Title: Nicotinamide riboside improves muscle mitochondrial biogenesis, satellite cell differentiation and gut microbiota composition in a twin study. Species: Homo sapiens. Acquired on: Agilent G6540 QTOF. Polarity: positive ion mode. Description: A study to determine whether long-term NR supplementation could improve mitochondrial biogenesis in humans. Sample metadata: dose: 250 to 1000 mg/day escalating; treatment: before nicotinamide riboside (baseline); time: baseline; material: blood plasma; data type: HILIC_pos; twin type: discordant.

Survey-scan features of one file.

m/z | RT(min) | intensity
248.149 | 4.54 | 3.2e3
644.400 | 4.54 | 2.4e3
194.118 | 4.57 | 3.1e3
146.980 | 4.57 | 2.6e3
144.982 | 4.64 | 5.2e3
122.081 | 4.64 | 2.8e3
1450.719 | 4.69 | 2.4e3
64.016 | 4.70 | 3.0e4
226.952 | 4.71 | 9.7e4
90.977 | 4.71 | 7.5e4
158.964 | 4.71 | 3.7e4
294.939 | 4.71 | 1.4e4
770.848 | 4.71 | 6.2e3
906.823 | 4.71 | 4.9e3
282.120 | 4.71 | 3.2e3
362.926 | 4.72 | 1.8e4
430.913 | 4.72 | 1.7e4
498.900 | 4.72 | 1.2e4
702.861 | 4.72 | 7.3e3
634.874 | 4.72 | 7.2e3
838.835 | 4.72 | 6.0e3
132.003 | 4.72 | 2.9e3
974.809 | 4.73 | 4.7e3
566.887 | 4.75 | 8.2e3
105.042 | 4.75 | 5.3e3
1110.784 | 4.76 | 3.8e3
1382.732 | 4.77 | 2.8e3
1042.797 | 4.78 | 4.2e3
1178.772 | 4.78 | 3.9e3
1246.758 | 4.79 | 3.5e3
1314.745 | 4.80 | 3.0e3
160.097 | 4.89 | 1.3e5
182.079 | 4.89 | 3.6e4
150.058 | 4.89 | 1.4e4
341.167 | 4.89 | 3.2e3
198.053 | 4.90 | 7.1e3
203.139 | 4.97 | 3.3e3
144.982 | 4.99 | 4.3e3
213.000 | 5.04 | 6.3e3
403.009 | 5.04 | 5.7e3
